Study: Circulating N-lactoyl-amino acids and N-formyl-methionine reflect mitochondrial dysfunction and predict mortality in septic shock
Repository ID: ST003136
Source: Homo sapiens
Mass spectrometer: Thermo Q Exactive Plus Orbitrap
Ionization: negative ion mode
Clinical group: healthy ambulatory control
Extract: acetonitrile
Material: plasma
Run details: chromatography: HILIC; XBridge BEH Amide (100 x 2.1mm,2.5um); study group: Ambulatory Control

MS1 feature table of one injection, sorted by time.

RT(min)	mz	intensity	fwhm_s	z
1.45	309.113	6.7e5	6	-
1.45	237.150	6.6e5	4	-
1.45	293.213	6.6e5	5	-
1.45	299.259	6.0e5	4	-
1.45	136.991	5.9e5	4	-
1.45	377.200	5.6e5	4	-
1.45	221.155	5.5e5	8	-
1.45	183.103	5.1e5	5	-
1.45	325.108	4.3e5	4	-
1.45	283.957	3.6e5	6	-
1.45	156.067	3.4e5	4	-
1.45	209.155	2.9e5	4	-
1.45	291.125	2.9e5	4	-
1.45	130.066	2.5e5	5	-
1.45	146.061	2.5e5	5	-
1.45	130.059	2.4e5	4	-
1.45	232.059	2.4e5	7	-
1.45	419.208	2.3e5	5	-
1.45	359.114	2.1e5	6	-
1.45	319.228	1.7e5	4	-
1.45	150.056	1.6e5	16	-
1.45	285.954	1.3e5	5	-
1.45	190.051	1.0e5	5	-
1.45	94.030	1.0e5	5	-
1.45	283.228	1.0e5	5	-
1.45	235.134	9.4e4	5	-
1.45	321.244	8.5e4	5	-
1.45	501.396	6.6e4	6	-
1.47	142.051	6.8e5	6	-
1.47	271.228	6.6e5	8	1
1.47	267.197	5.4e5	6	-
1.47	185.155	3.7e5	5	-
1.47	223.134	2.6e5	5	-
1.47	181.992	2.2e5	8	-
1.47	329.176	1.9e5	6	-
1.47	149.133	1.9e5	5	-
1.47	291.197	1.2e5	6	-
1.47	225.060	1.1e5	8	-
1.47	191.108	9.2e4	18	-
1.47	549.453	8.7e4	6	-
1.47	257.213	7.6e4	9	-
1.47	219.139	7.5e4	5	-
1.47	444.149	4.5e4	7	-
1.49	575.469	5.3e5	8	1
1.49	243.197	4.6e5	11	1
1.49	892.607	4.5e5	7	1
1.49	852.614	2.5e5	6	1
1.49	368.119	2.3e5	9	-
1.49	309.171	2.1e5	8	-
1.49	890.592	2.0e5	5	1
1.49	577.484	2.0e5	8	1
1.49	571.437	1.8e5	8	-
1.49	227.165	1.8e5	7	-
1.49	311.223	1.4e5	7	-
1.49	331.192	1.3e5	6	-
1.49	850.599	1.2e5	6	-
1.49	242.140	9.7e4	6	-
1.49	589.484	9.5e4	7	-
1.51	193.123	7.3e5	8	1
1.51	573.453	7.1e5	8	1
1.51	236.106	6.1e5	6	1
1.51	595.495	5.0e5	8	1
1.51	162.020	4.8e5	7	-
1.51	838.560	4.4e5	6	1
1.51	93.401	2.5e5	5	-
1.51	431.208	2.3e5	5	-
1.51	851.594	2.2e5	8	-
1.51	826.598	2.1e5	6	-
1.51	847.560	2.1e5	6	1
1.51	589.448	1.8e5	9	1
1.51	499.234	1.8e5	6	-
1.51	849.576	1.8e5	6	-
1.51	473.349	1.6e5	6	-
1.51	573.241	1.5e5	6	1
1.51	209.118	1.4e5	11	-
1.51	854.589	1.2e5	8	1
1.51	826.561	1.1e5	5	-
1.51	473.364	1.1e5	9	-
1.51	287.223	1.0e5	11	-
1.51	165.067	1.0e5	6	-
1.51	557.246	9.6e4	5	-
1.51	96.515	8.4e4	6	-
1.51	269.140	7.8e4	8	-
1.51	245.093	6.6e4	5	-
1.51	237.077	5.2e4	6	-
1.51	587.432	3.6e4	5	-
1.53	790.537	7.7e5	6	1
1.53	239.165	7.4e5	7	1
1.53	823.561	6.4e5	8	-
1.53	591.463	5.9e5	9	1
1.53	774.545	5.4e5	5	1
1.53	772.529	4.8e5	6	1
1.53	788.522	3.0e5	6	1
1.53	445.333	2.5e5	7	1
1.53	825.579	2.3e5	8	-
1.53	776.559	2.2e5	6	-
1.53	517.390	2.0e5	8	1
1.53	220.147	1.6e5	6	-
1.53	519.406	1.3e5	7	-
1.53	545.422	1.1e5	7	-
1.53	447.349	8.4e4	5	-
1.53	404.208	7.1e4	5	-
1.53	312.255	7.0e4	5	-
1.53	93.624	5.8e4	5	-
1.53	230.997	5.8e4	7	-
1.53	515.374	5.7e4	6	-
1.55	155.071	6.9e5	8	-
1.55	605.406	4.0e5	6	1
1.55	136.972	3.5e5	3	-
1.55	814.561	3.0e5	7	1
1.55	385.169	2.7e5	8	-
1.55	173.072	2.2e5	11	-
1.55	827.597	2.0e5	9	1
1.55	90.734	1.9e5	5	-
1.55	726.545	1.8e5	5	-
1.55	135.056	1.6e5	13	-
1.55	137.035	1.3e5	6	-
1.55	192.981	8.2e4	7	-
1.55	812.545	7.6e4	5	-
1.55	197.049	7.2e4	11	-
1.55	207.103	6.6e4	11	-
1.55	140.035	6.0e4	6	-
1.55	214.088	5.8e4	5	-
1.55	521.421	5.8e4	6	-
1.55	493.390	4.1e4	7	-
1.57	799.561	5.8e5	7	1
1.57	429.301	4.4e5	6	1
1.57	225.125	3.8e5	6	-
1.57	742.540	3.7e5	6	1
1.57	714.508	3.0e5	6	1
1.57	128.035	3.0e5	9	-
1.57	284.223	2.5e5	6	-
1.57	342.265	1.6e5	5	-
1.57	698.513	1.6e5	5	-
1.57	830.592	1.2e5	7	-
1.57	171.012	1.1e5	6	-
1.57	228.124	9.2e4	5	-
1.57	152.986	8.3e4	8	-
1.57	463.344	8.2e4	6	-
1.57	162.056	7.7e4	5	-
1.57	467.374	6.9e4	5	-
1.57	425.255	6.1e4	6	-
1.57	804.576	5.7e4	5	-
1.57	267.091	5.6e4	21	-
1.57	90.958	5.2e4	5	-
1.59	279.614	3.1e5	6	2
1.59	155.108	3.0e5	6	-
1.59	121.102	2.8e5	6	-
1.59	246.075	2.8e5	6	2
1.59	801.576	2.7e5	8	1
1.59	219.066	1.6e5	6	-
1.59	223.061	1.6e5	5	-
1.59	313.239	1.5e5	6	-
1.59	716.524	1.4e5	5	-
1.59	147.082	9.8e4	5	-
1.59	489.359	9.8e4	8	-
1.59	241.156	9.0e4	5	-
1.59	195.103	6.5e4	6	-
1.59	217.062	6.2e4	11	-
1.59	465.359	6.2e4	8	-
1.59	491.375	5.5e4	7	-
1.59	95.014	4.0e4	15	-
1.61	211.134	6.9e5	6	1
1.61	166.095	6.3e5	5	-
1.61	148.040	6.1e5	5	-
1.61	151.040	6.0e5	5	-
1.61	509.289	5.7e5	4	1
1.61	265.181	5.2e5	5	-
1.61	163.040	4.0e5	5	-
1.61	221.082	3.8e5	5	-
1.61	325.202	3.8e5	5	1
1.61	82.954	3.4e5	6	-
1.61	537.416	3.2e5	6	1
1.61	227.997	3.2e5	6	-
1.61	201.150	3.1e5	5	-
1.61	189.096	2.5e5	4	-
1.61	857.519	2.4e5	5	-
1.61	253.145	2.3e5	6	-
1.61	507.273	2.1e5	4	-
1.61	861.550	1.8e5	5	-
1.61	431.317	1.7e5	9	-
1.61	315.254	1.6e5	6	-
1.61	280.623	1.6e5	4	-
1.61	200.072	1.6e5	5	-
1.61	397.156	1.6e5	5	-
1.61	361.179	1.5e5	5	-
1.61	327.218	1.4e5	5	-
1.61	435.129	1.3e5	5	-
1.61	199.134	1.2e5	6	-
1.61	335.223	1.2e5	7	-
1.61	433.132	1.1e5	4	-
1.61	181.087	1.1e5	21	-
1.61	461.368	9.8e4	5	-
1.61	535.401	9.3e4	8	-
1.61	461.328	9.2e4	6	-
1.61	224.971	8.2e4	12	-
1.61	219.078	7.9e4	6	-
1.61	199.098	7.4e4	9	-
1.61	201.113	7.3e4	7	-
1.61	487.343	5.9e4	7	-
1.61	361.205	5.8e4	9	-
1.61	283.191	5.2e4	7	-
1.61	179.071	4.7e4	11	-
1.61	177.092	4.2e4	6	-
1.61	792.577	4.1e4	8	-
1.63	98.025	6.5e5	11	-
1.63	202.051	5.9e5	5	-
1.63	761.581	5.8e5	7	1
1.63	759.566	4.9e5	6	1
1.63	183.049	3.6e5	11	-
1.63	138.056	3.1e5	11	-
1.63	498.290	2.8e5	4	1
1.63	733.550	2.5e5	6	-
1.63	151.051	2.3e5	6	-
1.63	173.118	1.6e5	8	-
1.63	787.597	1.3e5	7	1
1.63	84.951	1.2e5	6	-
1.63	211.109	1.0e5	5	-
1.63	439.374	1.0e5	5	-
1.63	744.566	8.2e4	7	-
1.63	189.056	7.9e4	8	-
1.63	385.239	7.7e4	5	-
1.63	208.976	6.3e4	7	-
1.63	329.234	6.0e4	5	-
1.65	159.103	6.1e5	6	-
1.65	85.030	2.2e5	18	-
1.65	211.059	2.1e5	7	-
1.65	207.066	1.0e5	6	-
1.65	263.129	1.0e5	7	-
1.65	464.315	9.8e4	7	-
1.65	108.045	6.9e4	12	-
1.65	389.270	5.4e4	9	-
1.65	424.199	5.0e4	11	-
1.65	630.378	4.7e4	5	-
1.67	141.092	4.9e5	17	1
1.67	247.082	3.3e5	13	-
1.67	628.362	1.3e5	6	-
1.67	200.093	1.1e5	8	-
1.67	608.393	7.0e4	5	-
1.67	187.098	6.9e4	25	-
1.67	539.355	6.8e4	5	-
1.67	253.135	6.1e4	6	-
1.67	178.051	4.2e4	23	-
1.69	126.905	6.9e5	120	-
1.69	604.362	6.8e5	6	1
1.69	481.281	6.4e5	7	1
1.69	177.041	6.4e5	12	1
1.69	85.005	5.5e5	18	-
1.69	626.347	4.9e5	6	1
1.69	584.358	2.1e5	6	-
1.69	209.082	1.9e5	5	-
1.69	585.354	1.9e5	6	1
1.69	652.420	1.7e5	6	1
1.69	508.339	1.7e5	6	-
1.69	113.036	1.6e5	15	-
1.69	650.405	1.5e5	5	-
1.69	129.106	1.5e5	8	-
1.69	462.299	1.3e5	5	-
1.69	605.323	1.2e5	6	-
1.69	495.260	1.2e5	6	-
1.69	197.082	9.4e4	13	-
1.69	672.389	9.1e4	5	-
1.69	297.125	7.8e4	6	-
1.69	609.332	6.8e4	5	-
1.69	588.331	6.5e4	5	-
1.69	157.051	6.1e4	23	-
1.69	211.098	6.1e4	18	-
1.69	487.328	5.9e4	5	-
1.69	313.827	4.8e4	22	-
1.71	568.362	6.2e5	5	1
1.71	585.331	5.2e5	6	1
1.71	436.284	2.6e5	5	-
1.71	506.324	2.3e5	5	1
1.71	90.019	2.2e5	4	-
1.71	526.295	2.1e5	6	1
1.71	504.309	1.9e5	5	1
1.71	528.309	1.6e5	6	-
1.71	566.347	1.6e5	6	-
1.71	583.339	1.6e5	6	-
1.71	566.385	1.5e5	5	-
1.71	600.331	1.3e5	6	1
1.71	110.958	9.5e4	11	-
1.71	551.348	8.9e4	5	-
1.71	129.039	8.3e4	6	-
1.71	211.170	8.2e4	4	-
1.71	129.072	7.4e4	13	-
1.71	78.959	7.1e4	7	-
1.71	300.200	4.6e4	5	-
1.71	231.078	4.1e4	15	-
1.71	181.062	3.9e4	15	-
1.73	73.030	6.9e5	4	-
1.73	540.331	6.4e5	7	1
1.73	624.388	5.8e5	8	1
1.73	255.631	2.3e5	7	2
1.73	581.321	1.9e5	7	-
1.73	409.236	1.8e5	6	1
1.73	648.389	1.5e5	6	-
1.73	502.296	1.2e5	6	-
1.73	576.332	1.0e5	6	-
1.73	564.331	7.5e4	5	-
1.73	138.589	7.2e4	5	-
1.73	555.305	6.8e4	7	-
1.73	636.350	6.0e4	6	-
1.73	532.299	4.2e4	6	-
1.73	259.119	3.4e4	11	-
1.75	552.331	7.5e5	7	1
1.75	540.366	1.6e5	6	-
1.75	535.315	1.4e5	6	-
1.75	112.004	3.6e4	14	-
1.77	191.056	7.0e4	12	-
1.77	128.072	6.4e4	14	-
1.77	523.315	4.3e4	6	-
1.77	225.008	3.8e4	11	-
1.77	498.263	3.8e4	5	-
1.77	139.040	3.5e4	27	-
1.77	163.025	2.9e4	8	-
1.79	73.030	6.3e5	73	-
1.79	161.914	6.5e4	11	-
1.79	162.940	4.4e4	6	-
1.79	77.015	3.1e4	17	-
1.81	452.279	6.4e5	7	1
1.81	129.092	4.8e5	7	-
1.81	526.315	3.8e5	7	1
1.81	180.055	8.3e4	10	-
1.81	263.023	6.5e4	11	-
1.81	214.033	6.4e4	8	-
1.81	509.301	5.3e4	6	-
1.81	166.015	3.7e4	19	-
1.81	143.991	2.8e4	6	-
1.83	129.031	6.3e5	10	1
1.83	394.056	3.2e5	10	1
1.83	885.550	1.8e5	7	1
1.83	759.566	1.8e5	7	1
1.83	216.078	9.9e4	17	-
1.83	172.088	8.8e4	14	-
1.83	734.554	4.6e4	6	-
1.83	101.981	4.3e4	10	-
1.83	857.519	3.5e4	5	-
1.83	747.566	3.4e4	6	-
1.83	398.124	3.2e4	5	-
1.83	122.036	3.1e4	17	-
1.83	461.124	2.8e4	5	-
1.85	154.051	4.3e4	13	-
1.85	244.932	3.6e4	46	-
1.85	425.124	2.8e4	7	-
1.87	149.061	7.2e5	18	1
1.87	117.030	3.5e5	12	-
1.87	213.044	1.8e5	8	-
1.87	331.061	1.7e5	11	-
1.87	132.868	5.9e4	16	-
1.87	115.035	5.3e4	5	-
1.87	274.079	5.1e4	14	-
1.87	169.048	3.3e4	7	-
1.87	450.262	3.3e4	10	-
1.87	439.374	3.1e4	6	-
1.89	164.035	1.6e5	13	-
1.89	171.103	1.6e5	31	-
1.89	130.066	1.3e5	13	-
1.89	268.998	1.2e5	12	-
1.89	367.037	1.1e5	10	-
1.89	115.036	1.0e5	5	-
1.89	133.992	8.4e4	12	-
1.89	175.985	8.1e4	13	-
1.89	202.996	5.4e4	11	-
1.89	133.051	5.0e4	10	-
1.89	369.034	4.1e4	8	-
1.89	222.114	3.5e4	14	-
1.89	140.035	2.9e4	16	-
1.89	164.986	2.8e4	12	-
1.89	120.057	2.8e4	18	-
1.91	211.084	7.5e5	12	1
1.91	222.992	4.2e5	12	1
1.91	481.281	2.7e5	13	1
1.91	239.093	2.0e5	16	1
1.91	188.072	1.7e5	18	-
1.91	145.087	1.3e5	35	-
1.91	151.076	6.8e4	14	-
1.91	199.018	6.0e4	8	-
1.91	538.352	4.6e4	24	-
1.91	83.036	3.4e4	7	-
1.91	197.118	3.0e4	18	-
1.91	113.097	2.9e4	13	-
1.93	183.066	1.2e5	19	-
1.93	584.357	1.1e5	29	-
1.93	213.017	6.0e4	10	-
1.93	464.315	4.8e4	12	-
1.93	627.350	4.7e4	26	-
1.93	151.032	4.3e4	16	-
1.93	193.051	3.1e4	16	-
1.95	391.286	2.7e5	25	-
1.95	171.056	1.3e5	29	-
1.95	160.040	8.3e4	14	-
1.95	221.067	6.1e4	43	-
1.95	168.981	6.0e4	12	-
1.95	604.327	5.6e4	14	-
1.95	121.041	5.4e4	13	-
1.95	160.106	5.0e4	37	-
1.95	162.020	3.6e4	14	-
1.95	175.025	3.4e4	11	-
1.97	87.045	4.7e5	43	-
